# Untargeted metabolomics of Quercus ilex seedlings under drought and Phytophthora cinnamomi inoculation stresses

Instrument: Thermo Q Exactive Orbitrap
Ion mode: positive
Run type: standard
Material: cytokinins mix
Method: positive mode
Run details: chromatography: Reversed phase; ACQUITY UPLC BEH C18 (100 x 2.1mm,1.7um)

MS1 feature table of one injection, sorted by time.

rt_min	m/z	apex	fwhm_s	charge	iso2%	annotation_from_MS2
0.34	215.9113	1.7e6	22	-	-
0.34	85.0282	1.5e6	195	-	-
0.36	161.9693	3.9e6	24	1	38
0.36	116.9716	2.1e6	25	-	-
0.37	177.9556	6.2e6	23	-	-
0.37	167.9712	4.7e6	26	-	-
0.37	135.9452	4.6e6	19	-	-
0.37	200.9721	3.8e6	5	-	-
0.37	191.9714	2.3e6	6	-	-
0.37	153.9556	2.3e6	19	-	-
0.37	172.9920	2.2e6	26	-	-
0.38	149.0023	5.0e7	3	1	6
0.38	111.0231	4.5e7	3	-	-
0.38	121.0074	2.9e7	3	-	-
0.38	139.0179	2.4e7	3	-	-
0.38	84.9594	1.9e7	3	-	-
0.38	125.0023	1.8e7	3	-	-
0.38	134.9866	1.7e7	3	-	-
0.38	97.0074	1.6e7	3	-	-
0.38	106.9917	1.5e7	3	-	-
0.38	152.9972	1.5e7	3	-	-
0.38	167.0128	1.2e7	3	-	-
0.38	93.0125	1.1e7	3	-	-
0.38	125.0387	1.1e7	3	-	-
0.38	158.0026	8.1e6	3	-	-
0.38	120.0234	6.7e6	3	-	-
0.38	204.9686	6.6e6	3	-	-
0.38	130.0077	5.1e6	3	-	-
0.38	163.0178	5.0e6	3	-	-
0.38	198.9847	4.6e6	4	-	-
0.38	176.9735	4.2e6	2	-	-
0.38	190.9892	3.5e6	3	-	-
0.38	153.0335	3.4e6	3	-	-
0.38	78.9968	3.4e6	4	-	-
0.38	174.9846	3.2e6	4	-	-
0.38	148.0182	3.1e6	3	-	-
0.38	189.0002	3.0e6	3	-	-
0.38	135.0230	2.9e6	4	-	-
0.38	163.9400	2.8e6	18	-	-
0.38	186.9574	2.7e6	4	-	-
0.38	134.0390	2.7e6	3	-	-
0.38	181.0284	1.7e6	3	-	-
0.38	218.9841	1.5e6	4	-	-
0.40	182.9021	8.8e7	4	-	-
0.40	105.0031	4.8e7	3	1	16
0.40	120.9806	4.4e7	3	-	-
0.40	118.9837	2.9e7	2	-	-
0.40	154.9072	2.2e7	2	-	-
0.40	148.9755	2.1e7	3	-	-
0.40	109.9784	2.1e7	2	-	-
0.40	107.4757	1.9e7	2	-	-
0.40	116.9857	1.9e7	2	-	-
0.40	130.9649	1.9e7	3	-	-
0.40	119.0187	1.8e7	3	1	15
0.40	86.9925	1.8e7	3	-	-
0.40	125.9860	1.7e7	3	1	-
0.40	113.0187	1.7e7	2	-	-
0.40	98.4704	1.6e7	2	-	-
0.40	128.0190	1.5e7	3	1	-
0.40	141.0136	1.4e7	2	-	-
0.40	181.9026	1.3e7	2	-	-
0.40	200.9126	1.2e7	2	-	-
0.40	132.9980	1.0e7	3	-	-
0.40	134.9962	9.7e6	3	-	-
0.40	180.9013	9.4e6	2	-	-
0.40	132.9025	9.0e6	2	-	-
0.40	127.9889	8.3e6	2	-	-
0.40	179.9024	8.1e6	2	-	-
0.40	172.9520	7.9e6	3	-	-
0.40	143.9966	7.7e6	3	-	-
0.40	99.0031	7.5e6	2	-	-
0.40	200.9469	6.8e6	3	-	-
0.40	184.9691	6.7e6	4	-	-
0.40	101.0082	6.4e6	4	-	-
0.40	123.0136	5.9e6	3	-	-
0.40	154.9414	5.5e6	3	-	-
0.40	127.0344	5.3e6	2	-	-
0.40	116.4810	5.2e6	2	-	-
0.40	110.0085	5.1e6	3	-	-
0.40	150.9130	5.1e6	2	-	-
0.40	126.9979	4.8e6	2	-	-
0.40	123.0030	4.4e6	2	-	-
0.40	118.4840	4.2e6	2	-	-
0.40	89.4651	4.1e6	2	-	-
0.40	234.8734	4.1e6	3	-	-
0.40	117.9833	3.9e6	2	-	-
0.40	141.9584	3.8e6	5	-	-
0.40	228.9075	3.6e6	2	-	-
0.40	153.9077	3.3e6	2	-	-
0.40	155.0292	3.1e6	2	-	-
0.40	106.9760	3.0e6	2	-	-
0.40	178.9013	3.0e6	2	-	-
0.40	130.4917	2.9e6	2	-	-
0.40	109.4787	2.8e6	2	-	-
0.40	162.9911	2.7e6	3	-	-
0.40	147.0136	2.7e6	2	-	-
0.40	106.9629	2.5e6	5	-	-
0.40	88.9900	2.5e6	2	-	-
0.40	117.4839	2.5e6	2	-	-
0.40	152.9065	2.2e6	2	-	-
0.40	106.4754	2.1e6	2	-	-
0.40	79.0177	2.1e6	2	-	-
0.40	223.9285	2.0e6	2	-	-
0.40	151.9076	2.0e6	2	-	-
0.40	159.9689	1.9e6	5	-	-
0.40	166.9860	1.9e6	2	-	-
0.40	150.0139	1.9e6	2	-	-
0.40	136.9530	1.6e6	6	-	-
0.40	202.9798	1.5e6	3	-	-
0.40	121.4731	1.5e6	2	-	-
0.41	102.9701	6.6e7	4	-	-
0.41	122.0190	2.3e6	2	-	-
0.41	190.9959	2.1e6	4	-	-
0.41	122.0809	1.8e6	4	-	-
0.41	192.9850	1.6e6	3	-	-
0.41	178.9692	1.6e6	3	-	-
0.41	176.9800	1.5e6	4	-	-
0.43	142.9479	9.1e6	2	-	-
0.43	164.9298	7.0e6	3	-	-
0.43	185.0418	4.4e6	4	-	-
0.43	187.0574	3.3e6	5	-	-
0.45	120.9660	4.0e6	4	-	-
0.45	203.0524	3.1e6	5	-	-
0.46	294.9057	2.4e6	2	-	-
0.46	196.9543	2.0e6	3	-	-
0.48	227.9379	4.2e6	4	-	-
0.48	213.9223	3.4e6	3	-	-
0.48	231.9329	1.8e6	3	-	-
0.49	158.9611	3.3e6	5	-	-
0.50	98.9840	4.4e7	7	-	-
0.50	194.1174	1.8e7	3	1	-	C11H16NO2+
0.50	172.9768	1.6e7	4	1	-
0.50	152.0470	4.7e6	3	-	-
0.50	114.9713	2.7e6	5	-	-
0.50	131.9502	2.2e6	3	-	-
0.50	80.0493	1.9e6	3	-	-
0.50	154.0440	1.5e6	3	-	-
0.52	163.9764	3.2e7	7	-	-
0.52	178.1223	3.7e6	3	-	-
0.52	113.9635	2.5e6	8	-	-
0.52	191.9713	2.0e6	7	-	-
0.54	116.9857	3.4e6	4	-	-
0.54	175.9849	2.0e6	6	-	-
0.54	134.9962	1.6e6	6	-	-
0.56	173.0285	4.0e6	7	1	8
0.56	125.0387	3.0e6	6	-	-
0.56	182.0287	1.6e6	8	-	-
0.57	177.9920	3.4e6	7	1	-
0.57	118.9788	1.8e6	6	-	-
0.57	186.9923	1.6e6	8	-	-
0.64	102.1275	2.8e6	5	1	-	C6H16N+
0.73	98.9840	4.3e7	5	-	-
0.73	163.9764	2.6e7	17	-	-
0.73	196.0027	4.0e6	22	-	-
0.73	159.0129	3.6e6	170	-	-
0.73	229.9271	3.2e6	167	-	-
0.92	161.9693	2.4e6	161	-	-
0.93	149.9608	1.4e7	112	1	-
0.93	167.9713	4.6e6	56	1	-
0.93	129.0544	2.7e6	32	-	-
0.93	135.9452	2.6e6	13	-	-
0.93	144.9973	1.9e6	99	-	-
0.95	177.9556	4.4e6	25	1	-
0.95	102.9701	2.7e6	21	-	-
0.96	73.0647	2.3e6	124	-	-
0.96	206.0445	2.2e6	32	1	-	C10H8NO4+
0.96	158.9610	2.1e6	20	-	-
0.96	172.9921	1.9e6	49	-	-
0.96	114.9713	1.9e6	35	-	-
1.00	129.0544	2.4e6	393	-	-	C6H9O3+
1.18	116.9857	2.2e6	15	-	-
1.23	194.1174	1.9e6	37	-	-	C11H16NO2+
1.29	163.9764	2.4e7	20	-	-
1.36	163.9764	2.4e7	6	-	-
1.43	236.1139	2.4e6	7	1	-	C10H14N5O2+
1.59	163.9764	2.6e7	27	-	-
1.59	116.9857	2.6e6	28	-	-
1.60	98.9840	3.4e7	5	-	-
1.75	98.9840	3.6e7	18	-	-
1.82	116.9857	2.5e6	10	-	-
1.96	163.9764	2.7e7	11	-	-
2.01	98.9840	3.7e7	49	-	-
2.04	98.9840	3.3e7	3	-	-
2.07	116.9857	2.8e6	15	-	-
2.19	163.9764	2.7e7	11	-	-
2.51	134.9963	1.9e6	87	-	-
2.53	163.9764	2.8e7	21	-	-
2.67	163.9764	2.8e7	8	-	-
2.75	181.9869	4.9e6	254	1	-
2.77	163.9764	2.8e7	6	-	-
2.77	134.9963	1.8e6	14	-	-
2.80	98.9840	2.8e7	3	-	-
2.85	98.9840	3.2e7	18	-	-
2.93	134.9962	2.1e6	10	-	-
2.95	102.9701	2.4e6	263	-	-
2.99	134.9963	2.5e6	3	-	-
3.06	134.9963	2.7e6	6	-	-
3.06	151.0612	1.5e6	7	1	-
3.14	98.9840	2.9e7	18	-	-
3.18	134.9962	3.4e6	6	-	-
3.18	177.9920	2.6e6	295	-	-
3.21	104.9632	3.6e6	131	-	-
3.22	125.0387	3.4e6	98	-	-
3.25	133.0344	2.2e6	20	-	-
3.27	116.9857	8.8e6	25	-	-
3.33	220.1190	1.4e9	6	1	-
3.33	221.1162	2.5e7	6	1	-
3.33	136.0615	2.0e7	6	1	-	C5H6N5+
3.33	242.1009	6.7e6	5	1	-
3.33	202.1084	5.6e6	6	1	-	C10H12N5+
3.33	148.0614	2.9e6	6	1	-
3.33	119.0349	1.7e6	5	-	-
3.37	134.9962	3.9e6	8	-	-
3.42	368.1560	2.3e6	5	1	-	C15H22N5O6+
3.44	98.9840	2.6e7	9	-	-
3.45	222.1346	1.5e6	5	-	-
3.48	116.9857	1.1e7	15	-	-
3.52	98.9840	2.4e7	4	-	-
3.55	134.9962	4.2e6	7	-	-
3.61	134.9962	4.3e6	3	-	-
3.63	163.9764	3.2e7	70	-	-
3.63	116.9857	1.1e7	8	-	-
3.64	104.9632	3.7e6	119	-	-
3.75	161.9811	2.1e6	337	-	-
3.85	87.0803	4.8e6	47	-	-	C5H11O+
3.86	134.9963	4.6e6	15	-	-
3.86	130.1589	2.5e6	23	1	-
3.91	134.9963	4.9e6	14	-	-
3.91	125.0387	4.0e6	49	-	-
3.94	131.0102	1.9e6	80	-	-
4.08	163.9764	3.0e7	6	-	-
4.08	162.9912	1.5e6	68	-	-
4.17	216.0877	8.9e8	3	1	-
4.17	217.0851	1.5e7	3	1	-
4.17	81.0334	1.1e7	3	1	-
4.17	148.0615	8.6e6	3	1	-
4.17	238.0697	1.8e6	3	-	-
4.19	116.9857	1.7e7	27	-	-
4.25	98.9840	2.2e7	13	-	-
4.27	134.9962	5.2e6	10	-	-
4.28	136.9894	3.1e6	70	1	-
4.31	352.1611	4.4e8	3	1	2
4.31	374.1427	3.2e6	3	-	-
4.31	220.1186	3.0e6	4	1	-
4.31	136.0614	2.8e6	3	-	-
4.31	248.1138	2.4e6	4	-	-
4.32	163.9764	3.2e7	18	-	-
4.32	116.9857	1.9e7	9	-	-
4.32	125.0387	4.3e6	189	-	-
4.32	215.9478	2.3e6	318	-	-
4.32	91.0388	2.1e6	382	-	-
4.32	145.0493	1.8e6	233	-	-	C6H9O4+
4.33	173.0285	5.7e6	300	-	-
4.36	354.1768	1.5e6	3	-	-
4.40	134.9962	5.4e6	8	-	-
4.43	98.9840	2.1e7	12	-	-
4.44	134.9962	5.2e6	3	-	-
4.46	116.9857	1.9e7	8	-	-
4.50	344.2274	1.7e6	5	1	-	C14H30O8 [M+NH4]+
4.50	349.1828	1.5e6	5	1	-
4.51	352.1610	2.7e6	4	-	-
4.54	163.9764	2.9e7	72	-	-
4.54	116.9857	2.0e7	5	-	-
4.54	134.9962	5.6e6	8	-	-
4.59	116.9857	2.1e7	3	-	-
4.65	134.9963	5.4e6	4	-	-
4.66	116.9857	2.1e7	4	-	-
4.67	98.9840	2.0e7	26	-	-
4.76	116.9857	2.2e7	7	-	-
4.78	388.2535	1.8e6	4	-	-	C16H34O9 [M+NH4]+
4.78	393.2089	1.6e6	4	-	-
4.84	196.0028	1.3e7	270	-	-
4.92	84.9595	5.1e6	105	-	-
5.00	84.9595	5.1e6	5	-	-
5.04	136.9894	3.2e6	197	-	-
5.08	87.0803	6.3e6	202	-	-	C5H11O+
5.12	84.9595	6.0e6	7	-	-
5.12	210.1097	1.9e6	3	-	-
5.12	170.1173	1.6e6	3	-	-
5.15	98.9840	1.8e7	9	-	-
5.15	194.1146	2.8e6	5	1	-
5.15	172.1329	2.4e6	6	1	-
5.16	116.9857	2.6e7	25	-	-
5.37	84.9595	6.1e6	26	-	-
5.43	118.9788	1.1e7	368	-	-
5.46	98.9840	1.6e7	4	-	-
5.50	134.9963	6.4e6	54	-	-
5.57	116.9857	3.0e7	23	-	-
5.61	98.9840	1.6e7	13	-	-
5.61	163.0751	1.6e6	9	1	-
5.62	102.9701	1.8e6	33	-	-
5.66	134.9963	6.5e6	11	-	-
5.78	116.9857	3.3e7	15	-	-
5.78	98.9840	1.7e7	4	-	-
5.81	338.1468	3.2e6	3	1	-
5.87	163.9764	2.3e7	3	-	-
5.91	98.9840	1.5e7	15	-	-
5.97	185.1146	1.4e7	3	1	-
5.97	84.9595	7.6e6	25	-	-
5.97	163.1326	4.0e6	4	1	-
6.11	98.9840	1.5e7	52	-	-
6.11	134.9963	6.9e6	23	-	-
6.12	102.9700	1.7e6	12	-	-
6.24	224.1253	2.9e6	3	-	-
6.24	202.1435	1.8e6	3	-	-	C10H20NO3+
6.26	116.9857	3.8e7	24	-	-
6.27	84.9595	7.9e6	20	-	-
6.33	211.0937	1.9e6	4	1	-
6.33	220.1305	1.5e6	3	-	-
6.41	125.9861	4.1e6	59	-	-
6.41	149.9972	1.8e6	351	-	-
6.43	116.9857	4.0e7	11	-	-
6.56	240.1568	1.1e7	3	1	-
6.56	84.9595	8.2e6	15	-	-
6.56	172.1329	3.6e6	4	-	-	C9H18NO2+
6.56	186.1486	2.6e6	4	-	-	C10H20NO2+
6.56	263.2326	2.5e6	4	-	-
6.68	125.9861	5.1e6	16	-	-
6.74	84.9595	9.4e6	19	-	-
6.74	125.9861	5.3e6	4	-	-
6.84	236.1673	2.2e6	45	1	-
6.87	125.9861	5.7e6	7	-	-
6.87	117.0908	1.8e6	30	-	-
6.92	84.9595	9.4e6	6	-	-
6.92	125.9861	6.1e6	3	-	-
6.93	182.0233	2.5e6	301	-	-
7.02	125.9861	6.3e6	6	-	-
7.08	84.9595	9.3e6	6	-	-
7.12	84.9595	9.7e6	5	-	-
7.27	125.9861	6.9e6	15	-	-
7.33	125.9861	7.2e6	3	-	-
7.38	241.1406	1.7e6	4	1	-
7.44	127.9791	2.1e6	402	-	-
7.49	84.9595	1.1e7	6	-	-
7.52	213.1458	3.4e6	4	1	-
7.63	84.9595	1.1e7	7	-	-
7.64	245.0781	3.0e6	4	-	-
7.67	125.9861	8.6e6	25	-	-
7.67	184.9853	3.0e6	245	-	-
7.67	139.0544	1.6e6	277	-	-
7.79	158.1537	1.8e7	3	1	-
7.79	84.9595	1.2e7	7	-	-
7.79	180.1356	6.3e6	3	1	-
7.90	84.9595	1.2e7	3	-	-
7.91	268.1880	1.6e6	3	-	-
8.03	282.2037	8.6e6	4	1	-
8.03	250.1774	5.0e6	4	1	-
8.03	228.1955	4.6e6	4	1	-	C13H26NO2+
8.07	84.9595	1.4e7	12	-	-
8.14	239.1250	2.3e6	4	1	-
8.17	84.9595	1.3e7	4	-	-
8.33	84.9595	1.4e7	10	-	-
8.36	259.0938	2.3e6	4	1	-
8.42	84.9595	1.3e7	5	-	-
8.45	255.1562	2.0e6	4	-	-
8.47	125.9861	9.9e6	92	-	-
8.51	249.1458	1.6e6	4	-	-
8.52	249.1094	2.3e6	4	1	-
8.53	84.9595	1.4e7	7	-	-
8.55	317.1720	1.5e6	3	-	-
8.56	195.1016	2.0e6	4	-	-
8.61	245.1146	1.5e7	3	1	-
8.61	105.0334	3.3e6	3	-	-
8.61	167.0701	1.7e6	3	-	-
8.63	84.9595	1.5e7	4	-	-
8.70	253.1407	3.3e6	3	1	10
8.71	239.1615	1.8e7	4	1	-
8.71	214.2526	3.1e6	4	1	-
8.72	140.0680	2.3e6	217	-	-
8.72	217.0680	1.5e6	180	1	-
8.79	200.2371	6.6e6	4	1	-
8.83	230.2476	4.6e6	4	1	-
8.87	173.9846	2.8e6	97	-	-
8.91	296.2194	2.0e6	4	-	-
8.94	84.9595	1.6e7	16	-	-
9.05	304.2995	5.7e6	3	1	-	C21H38N+
9.05	359.2400	5.7e6	3	1	-
9.05	354.2846	5.1e6	3	1	-	C17H40NO6+
9.11	84.9595	1.7e7	11	-	-
9.21	235.1690	3.4e6	4	1	-
9.22	338.2661	2.6e6	3	-	-
9.30	365.2769	2.5e6	3	1	-	C19H38N2O3 [M+Na]+
9.30	343.2951	2.0e6	3	-	-	Lauramidopropyl betaine, C19H38N2O3 [M+H]+
9.30	281.1720	1.8e6	3	-	-
9.34	125.9861	8.6e6	4	-	-
9.34	267.1563	2.1e6	3	-	-
9.38	84.9595	1.8e7	14	-	-
9.38	338.2660	2.8e6	3	-	-
9.44	228.2683	2.8e6	3	1	-
9.44	249.1846	1.8e6	3	-	-
9.44	289.1770	1.7e6	3	-	-
9.46	125.9861	8.9e6	10	-	-
9.46	289.1536	2.6e6	3	-	-
9.46	258.2788	2.6e6	3	1	-
9.49	84.9595	1.8e7	9	-	-
9.49	101.0082	3.3e6	137	-	-
9.52	90.9765	4.6e6	54	-	-
9.53	335.1251	8.3e7	3	1	2
9.53	313.1431	2.5e7	3	1	-
9.53	351.0989	1.0e7	3	1	7
